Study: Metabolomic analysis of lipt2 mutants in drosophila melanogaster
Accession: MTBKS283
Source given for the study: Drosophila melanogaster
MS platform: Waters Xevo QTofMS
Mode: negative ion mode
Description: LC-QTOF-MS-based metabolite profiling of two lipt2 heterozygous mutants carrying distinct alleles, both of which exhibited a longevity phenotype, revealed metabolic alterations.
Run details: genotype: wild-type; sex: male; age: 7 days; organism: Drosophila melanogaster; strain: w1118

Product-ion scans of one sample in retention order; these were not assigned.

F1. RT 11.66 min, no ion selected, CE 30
59.014 999
85.025 103
86.063 103
88.733 103
93.772 103
94.923 103
96.969 103
99.007 154
99.046 154
99.881 103
102.955 360
103.241 103
104.949 206
112.984 625
119.038 154
126.993 103
128.118 103
129.067 103
141.019 206
144.994 103
155.531 103
156.993 257
157.084 103
157.144 103
158.989 103
173.005 206
216.993 154
262.977 133

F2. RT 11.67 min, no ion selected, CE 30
59.015 999
78.964 112
81.033 112
86.066 112
89.742 112
91.799 112
102.965 224
104.956 112
105.082 112
108.962 112
111.997 112
112.987 617
114.069 112
119.984 112
127.004 561
128.973 112
129.965 168
141.020 280
154.091 112
156.097 112
158.997 112
165.090 112
166.081 112
172.079 112
178.927 112
194.996 112
217.009 168
750.804 168

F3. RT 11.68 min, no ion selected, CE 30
54.198 118
59.016 999
61.016 118
71.015 118
74.087 118
80.350 118
86.057 118
87.004 118
95.740 118
96.910 118
102.955 411
104.946 118
112.983 538
119.038 118
141.020 294
156.979 235
158.921 118
160.753 118
166.490 118
181.092 118
217.014 118
244.879 118
283.438 118
292.816 118
293.039 118
296.904 118
300.899 118
341.111 176

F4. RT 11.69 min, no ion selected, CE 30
51.389 125
59.014 999
59.963 125
81.033 125
89.026 187
92.931 187
102.946 250
104.949 187
112.988 259
113.988 125
114.982 125
119.940 125
127.003 250
141.018 250
146.955 125
148.918 125
156.989 125
158.989 125
182.135 125
188.104 125
216.998 375
219.008 125
223.014 125
225.049 125
232.901 125
249.065 125
280.877 125
372.972 125

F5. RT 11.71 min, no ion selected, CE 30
53.142 143
59.014 999
79.206 143
92.941 143
97.069 143
102.958 214
104.961 214
112.988 856
119.038 285
126.997 214
128.955 143
141.023 214
142.968 285
154.040 143
156.965 285
159.000 214
167.051 143
173.020 214
174.997 285
180.973 143
184.099 143
185.556 214
186.101 143
202.996 143
217.000 285
220.544 143
248.529 143
284.912 143

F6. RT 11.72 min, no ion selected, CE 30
59.011 999
102.955 545
104.346 182
105.034 182
108.030 182
112.979 636
116.975 182
119.035 182
126.997 726
141.010 272
142.967 182
143.062 182
151.064 182
152.815 182
157.992 182
158.993 182
173.007 182
175.968 182
179.076 182
180.974 363
212.961 182
217.000 272
223.061 182
235.063 182
238.953 182
258.161 182
292.959 182
326.916 182

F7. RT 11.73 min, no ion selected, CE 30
59.015 999
70.260 95
91.044 95
96.966 95
102.957 428
103.007 95
104.952 95
112.983 476
115.318 95
116.952 95
116.986 143
119.028 190
119.946 95
129.093 95
130.954 95
134.052 95
141.020 190
142.967 143
148.964 143
156.985 190
157.132 95
166.994 95
167.962 95
172.991 95
174.995 190
175.065 95
178.081 95
203.009 143

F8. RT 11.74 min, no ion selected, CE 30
59.017 999
87.024 105
91.040 158
97.060 105
100.037 105
102.714 105
102.949 315
103.000 105
104.952 105
112.987 631
116.965 105
119.035 210
126.997 105
141.017 310
147.040 105
153.089 105
156.985 158
157.124 105
158.913 105
173.007 105
174.990 105
187.340 105
191.028 105
205.914 105
217.003 263
220.658 105
278.945 105
282.255 105

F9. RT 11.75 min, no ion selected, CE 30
54.978 112
59.011 999
86.063 112
92.926 112
96.978 112
102.955 394
104.949 112
112.985 835
126.997 169
137.739 112
141.003 169
141.031 169
146.959 112
155.436 112
156.977 225
157.013 112
158.997 112
182.750 112
203.004 112
216.995 225
224.113 112
226.793 112
238.934 112
242.657 112
248.959 112
278.930 112
310.968 112
352.869 169

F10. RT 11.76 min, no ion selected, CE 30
51.160 95
59.015 999
68.104 95
87.048 143
92.935 143
102.956 238
104.952 95
108.899 95
112.987 285
116.969 95
121.018 95
126.997 190
138.071 95
140.052 95
141.019 143
156.994 139
160.914 95
173.024 143
174.955 143
180.971 143
190.052 95
202.928 95
238.958 95
307.028 95
389.485 95
426.878 95
430.869 95
558.903 143

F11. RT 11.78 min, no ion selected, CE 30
58.813 91
59.013 999
60.539 91
65.434 91
68.991 91
85.028 91
102.958 227
109.064 136
111.625 91
112.980 415
114.056 91
119.042 91
121.032 91
126.992 136
129.963 136
130.946 91
132.398 91
141.016 136
156.985 136
157.142 136
164.891 91
168.895 91
168.990 91
173.011 91
228.900 182
248.964 182
414.799 136
558.936 136

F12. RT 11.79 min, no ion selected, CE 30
59.013 999
59.808 118
61.993 118
70.027 118
73.028 176
78.958 118
91.911 118
94.921 176
101.028 118
102.958 235
112.986 470
118.038 118
127.001 118
129.128 118
129.974 235
139.056 118
141.023 176
142.119 118
146.982 118
152.110 118
156.973 235
157.009 118
157.142 176
158.119 118
170.407 118
171.098 118
179.823 118
249.077 176

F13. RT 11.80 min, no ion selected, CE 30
54.376 89
59.014 999
89.035 89
91.040 268
92.935 178
96.967 134
102.968 89
104.941 134
109.081 89
112.986 312
116.970 134
119.038 89
127.001 179
137.052 89
138.079 89
141.019 178
141.104 89
156.107 401
156.990 223
157.128 89
167.059 89
173.013 134
217.003 134
249.064 357
341.117 268
389.553 134
822.133 229
823.134 178

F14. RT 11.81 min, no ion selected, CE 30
57.124 91
59.013 999
87.133 91
91.038 311
102.956 500
109.069 136
112.986 500
121.804 91
124.046 91
129.093 194
134.052 91
141.012 227
141.348 91
156.107 136
156.980 182
157.135 91
158.957 91
180.973 91
185.103 91
188.974 136
202.997 136
217.003 182
223.991 136
249.072 251
250.076 182
341.103 182
822.156 409
823.152 136

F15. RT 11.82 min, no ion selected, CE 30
53.400 77
59.013 999
73.040 77
78.959 155
89.023 77
91.038 271
93.772 77
102.994 77
109.065 194
112.982 365
115.002 77
126.996 155
130.950 116
136.111 77
141.018 77
142.221 77
143.043 77
143.122 77
156.108 194
156.992 77
157.135 77
159.013 77
217.003 116
220.994 116
249.068 348
341.101 194
822.112 232
823.140 116

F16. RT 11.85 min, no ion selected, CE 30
59.012 999
59.461 100
90.996 100
91.032 100
92.924 150
101.037 100
102.956 350
104.946 100
105.021 100
109.064 150
111.086 150
112.988 450
116.962 100
119.001 100
120.036 100
122.077 100
126.997 200
141.021 100
142.974 100
145.040 100
156.983 150
158.853 100
161.070 150
163.064 100
217.009 150
249.073 200
341.103 200
822.144 350

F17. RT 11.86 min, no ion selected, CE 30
59.013 999
65.200 105
91.035 220
102.955 315
102.976 130
104.946 105
108.030 105
112.984 649
118.038 105
119.038 158
126.999 264
128.102 158
129.106 158
129.976 105
130.954 105
139.030 105
146.966 105
149.010 105
149.660 105
153.066 105
156.107 421
156.982 377
157.092 105
202.986 158
217.006 210
249.068 302
341.108 315
822.152 368

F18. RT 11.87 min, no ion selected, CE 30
59.012 999
59.931 92
73.025 138
94.926 92
96.969 92
102.961 184
107.044 92
112.978 358
113.992 92
126.997 138
130.888 92
132.971 138
135.034 92
141.019 138
146.986 92
154.110 92
156.107 459
176.106 92
179.041 92
185.401 92
196.100 92
213.915 92
217.004 92
248.951 138
380.347 92
598.778 92
689.030 92
822.175 138

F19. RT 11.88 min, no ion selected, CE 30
59.014 999
60.650 109
69.000 163
69.039 109
70.675 109
71.017 163
83.863 109
87.045 109
91.036 163
92.935 217
94.926 109
102.956 434
104.162 109
104.957 217
112.982 512
116.962 109
126.993 109
128.355 109
129.976 109
132.642 109
139.112 109
141.018 271
146.955 109
156.104 326
188.965 163
196.951 163
249.063 163
822.132 163

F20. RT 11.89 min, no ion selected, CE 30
54.495 100
59.013 999
61.990 100
69.328 100
71.049 100
73.024 150
85.034 100
89.026 100
92.933 250
102.952 300
112.987 400
113.995 250
119.024 100
126.992 200
132.044 100
134.570 100
141.021 150
143.107 100
156.102 150
157.156 100
159.970 100
161.018 100
173.011 100
174.964 100
179.067 100
202.350 100
202.977 150
217.004 100

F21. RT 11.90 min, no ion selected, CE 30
59.014 999
84.037 102
84.427 102
86.063 102
102.958 356
111.073 102
112.984 508
115.003 102
119.044 203
127.002 559
141.015 153
146.967 102
154.071 102
156.104 153
157.974 153
174.439 102
174.974 203
180.956 102
201.022 102
202.994 203
216.071 102
217.007 254
217.354 102
223.051 102
249.069 203
252.876 102
298.918 102
338.946 153

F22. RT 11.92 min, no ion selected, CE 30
54.936 111
59.014 999
64.860 111
92.929 111
99.012 111
99.078 111
100.935 111
101.018 111
102.954 166
104.959 111
110.033 111
112.986 302
118.972 111
127.002 278
128.718 111
129.979 111
130.948 166
138.888 111
141.021 222
143.126 111
156.985 166
165.844 111
167.137 111
170.957 111
179.131 111
199.179 111
212.924 111
217.003 222

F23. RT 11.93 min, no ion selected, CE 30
59.015 999
68.994 77
73.029 77
100.042 77
100.312 77
101.028 77
102.952 221
112.484 77
112.984 423
114.080 77
116.969 154
125.065 77
127.001 154
129.096 77
129.979 77
137.037 77
154.930 77
155.218 77
157.011 179
157.144 77
159.005 77
160.969 77
166.478 77
172.941 77
202.986 77
205.600 77
216.988 115
270.873 115

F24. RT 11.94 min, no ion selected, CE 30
59.014 999
60.012 93
73.030 187
89.029 93
102.062 93
102.959 147
103.209 93
108.938 93
112.983 522
116.965 93
118.966 93
127.008 93
128.966 93
141.014 327
147.039 93
147.674 93
160.978 93
172.978 93
173.011 93
174.985 93
176.907 93
179.046 140
180.972 93
198.352 93
217.004 93
217.991 93
238.928 93
262.872 93

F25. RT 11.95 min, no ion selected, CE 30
59.012 999
60.012 83
64.506 83
66.989 83
68.999 83
72.940 83
78.959 166
87.004 83
89.036 125
101.730 83
102.952 198
104.038 83
106.052 83
112.985 226
119.028 83
120.948 83
126.997 166
128.963 83
129.983 125
130.964 83
141.014 250
143.012 83
156.102 125
156.992 83
158.107 83
160.978 83
180.969 125
248.965 166

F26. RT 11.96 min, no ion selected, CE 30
59.014 999
79.641 102
92.935 153
97.316 102
99.005 102
102.956 277
111.066 102
112.985 661
119.024 102
126.987 102
127.009 233
141.017 254
156.995 153
157.139 102
168.887 102
171.032 102
173.015 102
190.052 153
204.919 153
216.995 153
225.144 102
226.654 102
230.902 102
231.008 102
238.943 102
247.027 102
248.949 102
290.959 102

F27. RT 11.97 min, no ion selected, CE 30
59.015 999
60.020 105
68.999 105
89.026 105
94.932 105
98.996 158
102.957 368
103.042 105
104.951 158
110.046 158
112.986 579
120.924 105
122.536 105
128.108 210
129.719 105
138.085 105
141.018 105
158.897 158
160.969 105
170.080 105
179.061 263
183.013 105
184.104 105
188.217 105
190.046 158
222.039 105
259.048 210
268.977 105

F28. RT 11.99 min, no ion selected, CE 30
59.014 999
71.062 72
78.955 72
86.066 72
89.017 72
92.929 72
102.956 108
112.864 72
112.986 253
113.100 72
119.028 72
121.032 72
127.003 217
129.961 72
130.081 72
141.023 217
156.116 72
168.990 72
173.024 108
174.972 72
176.961 72
180.977 72
183.773 72
190.056 72
194.085 72
202.975 108
217.004 217
282.150 108

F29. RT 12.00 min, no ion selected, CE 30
59.013 999
73.024 91
79.339 91
86.060 91
91.038 136
92.926 91
100.079 136
102.959 304
112.984 818
113.098 182
114.001 91
114.680 91
116.983 91
119.032 136
126.997 227
128.101 182
141.012 227
142.758 91
143.043 91
146.452 91
146.947 91
156.085 91
156.992 136
158.975 136
160.969 91
179.057 136
217.005 182
226.144 136

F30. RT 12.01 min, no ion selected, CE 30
52.079 200
55.143 200
57.430 200
58.511 200
59.016 999
59.314 200
73.035 200
96.972 200
100.932 200
102.951 400
111.056 200
112.985 719
119.049 200
126.995 400
127.552 200
128.102 300
128.951 200
129.081 200
138.079 200
141.021 400
144.971 200
149.095 200
156.981 200
170.088 200
170.932 200
173.003 200
190.047 400
217.000 300

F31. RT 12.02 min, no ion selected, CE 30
59.014 999
102.954 340
104.946 125
109.064 125
112.988 562
115.295 125
119.044 183
122.013 125
126.904 125
127.004 312
127.076 125
129.094 187
141.013 312
153.097 125
155.068 125
156.094 187
158.925 125
161.114 125
166.036 125
173.020 125
174.990 187
179.046 187
179.246 125
184.090 187
188.970 125
190.052 125
203.972 125
204.747 125

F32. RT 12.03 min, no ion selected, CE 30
59.014 999
59.427 133
67.660 133
78.955 133
98.027 133
100.713 133
102.954 266
112.986 733
113.022 200
114.046 133
114.083 133
119.950 133
126.997 200
127.094 133
128.104 133
141.012 333
143.855 133
158.921 133
163.072 133
168.986 133
190.052 133
192.063 133
219.017 133
226.372 133
259.583 133
266.529 133
274.207 133
319.594 200

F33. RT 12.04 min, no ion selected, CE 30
59.015 999
85.230 69
89.035 69
89.059 69
91.036 103
92.926 69
97.059 69
102.960 276
104.947 172
108.057 69
111.080 69
112.980 379
113.029 69
119.038 103
126.730 69
127.002 103
128.107 69
137.126 69
141.013 228
141.077 69
156.101 69
158.997 138
159.105 69
179.084 69
184.099 69
191.168 69
217.005 138
248.957 103

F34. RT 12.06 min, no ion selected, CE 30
59.015 875
88.649 135
89.026 135
92.931 202
98.800 135
102.958 404
112.040 135
112.983 999
116.972 135
119.038 135
126.999 336
141.014 605
142.970 135
149.003 135
156.977 135
157.116 135
159.117 202
160.910 135
161.082 135
164.920 135
186.148 135
209.072 202
238.968 135
252.966 135
310.927 202
316.188 135
368.881 135
558.896 269

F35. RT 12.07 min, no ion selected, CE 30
59.013 999
68.996 125
73.040 187
85.034 125
94.929 125
102.945 187
104.962 250
105.932 125
112.982 687
119.035 125
119.943 125
127.001 312
128.032 125
137.211 125
141.014 125
157.132 125
160.222 125
167.088 125
168.093 125
172.991 125
174.976 125
175.014 125
180.120 125
180.986 187
191.383 125
209.077 437
210.125 125
253.125 187

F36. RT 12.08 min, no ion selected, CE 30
53.259 105
59.012 999
78.958 105
87.326 105
92.920 105
102.957 368
104.957 158
110.083 105
111.086 105
112.982 888
119.034 158
127.005 105
128.984 105
130.954 105
138.194 105
141.017 158
143.031 105
146.237 105
146.970 105
151.022 105
154.052 105
156.096 105
156.977 105
172.978 105
173.007 105
175.006 105
209.084 263
217.009 158

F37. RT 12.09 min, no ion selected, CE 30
59.015 999
61.989 100
68.991 67
78.953 67
79.085 67
87.018 67
92.929 100
96.966 67
102.949 166
111.066 67
112.985 266
115.237 67
118.966 67
119.963 67
127.003 100
128.962 67
129.092 100
129.980 67
135.039 100
137.475 67
141.028 133
156.989 67
159.049 67
170.941 67
173.378 67
188.935 67
208.273 67
894.715 100

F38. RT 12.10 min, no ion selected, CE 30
59.012 999
87.027 70
92.926 70
102.959 246
112.983 422
125.061 70
125.601 70
127.005 105
128.959 70
129.961 141
142.013 70
142.948 70
166.089 70
173.016 105
174.955 70
174.993 70
186.841 70
194.116 70
199.309 70
204.906 70
223.032 70
230.898 70
244.850 70
248.979 70
249.069 70
254.941 70
262.985 70
296.325 70

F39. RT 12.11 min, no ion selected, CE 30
59.014 999
60.798 71
73.978 71
86.063 71
87.027 71
93.045 71
96.963 107
102.958 250
104.946 71
111.016 71
112.982 265
116.062 71
122.101 71
124.074 71
126.999 250
129.976 107
131.771 71
134.051 71
137.022 71
138.753 71
141.017 178
146.967 107
156.104 71
157.009 71
180.973 71
190.039 71
200.452 71
248.957 178

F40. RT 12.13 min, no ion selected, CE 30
59.014 999
72.991 134
73.027 89
75.524 89
76.230 89
78.955 178
92.929 89
100.869 89
102.958 268
103.039 89
112.987 707
118.220 89
119.031 89
125.047 89
127.007 178
128.963 89
138.097 89
141.010 89
144.677 89
155.986 89
158.929 89
161.018 89
180.958 134
208.104 89
209.698 89
217.023 89
222.113 134
236.963 89

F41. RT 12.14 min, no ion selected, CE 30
59.015 999
85.025 80
89.023 80
92.761 80
94.926 120
99.040 120
102.955 160
112.984 440
126.922 80
127.010 160
128.955 80
129.977 120
137.004 80
141.014 180
145.002 80
146.967 80
148.091 80
157.005 80
158.921 80
180.979 120
184.084 120
196.104 80
216.990 80
230.913 129
232.161 80
259.027 80
263.253 80
273.148 80

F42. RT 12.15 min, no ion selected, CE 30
59.013 999
65.710 91
73.279 91
77.556 91
82.570 91
87.006 91
87.042 91
92.936 211
102.951 227
105.831 91
112.991 616
113.241 91
116.972 91
119.033 136
126.996 318
128.108 91
128.984 91
129.979 91
141.017 227
154.119 91
154.560 91
158.921 91
161.107 91
172.991 91
180.977 136
217.004 224
234.165 91
238.928 136

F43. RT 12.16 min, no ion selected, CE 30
59.012 999
60.012 190
88.047 127
94.032 127
100.932 127
101.063 127
102.958 317
104.956 190
109.034 127
111.081 317
112.983 770
116.972 127
119.038 127
125.058 127
125.092 317
127.004 335
128.962 127
141.013 357
142.963 190
156.102 190
156.991 190
173.001 190
174.959 190
268.094 190
397.138 190
450.803 190
484.297 190
646.738 190

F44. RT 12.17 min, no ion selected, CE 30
59.014 999
60.455 75
61.105 75
68.996 149
71.017 75
78.961 75
80.965 75
96.956 75
101.701 75
102.965 149
104.962 75
107.051 75
111.086 75
112.986 559
114.056 75
125.058 75
125.099 112
126.999 214
129.969 75
131.935 75
134.037 75
141.017 186
155.096 75
157.001 112
158.131 112
217.009 112
223.094 75
249.049 75

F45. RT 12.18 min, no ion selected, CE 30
59.014 999
73.026 143
98.052 143
100.932 95
102.960 224
103.042 95
104.958 143
105.994 95
109.548 95
110.116 95
112.027 143
112.985 476
114.056 95
114.222 95
119.929 95
121.046 143
122.059 95
127.003 143
129.092 190
141.002 95
154.087 95
166.383 95
168.994 143
173.011 190
175.774 95
184.104 143
185.094 143
253.019 143

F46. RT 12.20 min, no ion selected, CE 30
54.273 69
59.012 999
60.017 69
60.253 69
72.044 69
89.023 69
92.264 69
94.923 69
102.957 138
104.029 69
104.959 69
111.080 69
112.982 310
114.652 69
117.952 69
127.005 188
129.961 69
130.273 69
134.048 69
141.021 69
145.942 69
146.974 69
150.041 69
154.067 69
172.940 103
180.964 103
203.002 103
216.988 103

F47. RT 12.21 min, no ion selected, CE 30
57.948 85
59.014 999
68.988 85
70.032 85
78.958 128
88.548 85
102.959 299
112.987 341
119.038 213
123.411 85
129.092 85
132.989 85
141.010 171
150.064 128
156.989 85
157.129 85
160.958 85
173.015 85
175.119 85
178.110 85
187.504 85
188.017 85
189.379 85
190.048 85
191.080 85
193.083 299
198.160 85
298.886 128

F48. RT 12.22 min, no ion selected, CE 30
59.015 999
60.000 97
87.051 97
102.268 97
102.961 194
103.551 97
103.826 97
105.021 97
112.984 339
127.004 194
129.089 97
130.605 97
138.989 97
141.012 145
146.951 97
153.501 97
154.115 97
154.784 97
162.930 97
166.073 97
183.146 97
184.125 97
190.039 97
193.088 871
207.413 145
228.917 145
391.121 145
401.154 145

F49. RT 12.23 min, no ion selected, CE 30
59.011 484
73.431 61
82.948 61
89.038 61
92.932 61
94.932 61
102.965 61
112.983 212
125.097 61
127.000 212
128.003 61
128.046 61
129.972 121
135.044 61
135.276 61
141.015 91
155.574 61
156.104 61
156.990 91
173.020 61
181.849 61
184.091 61
193.087 999
194.097 151
248.956 91
295.236 91
391.120 212
401.140 151

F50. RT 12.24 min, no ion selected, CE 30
58.861 35
59.015 607
93.284 35
95.049 35
102.945 71
104.959 35
110.376 35
111.083 35
112.980 123
119.049 35
126.990 35
129.251 35
130.961 35
135.055 35
136.007 35
140.116 35
141.012 140
156.969 35
158.129 53
174.955 35
193.090 999
194.094 105
211.008 53
243.418 35
244.046 35
257.189 35
391.117 123
401.150 158

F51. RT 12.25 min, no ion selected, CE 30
59.016 254
78.323 32
89.033 48
102.954 79
112.985 190
116.380 32
119.041 48
129.088 48
137.023 32
138.101 32
141.016 121
142.021 32
142.959 32
146.970 32
147.051 32
156.986 63
169.052 32
173.007 32
174.997 32
179.052 48
184.097 63
193.086 999
194.087 63
248.961 48
391.136 127
393.111 48
401.157 48
402.152 63
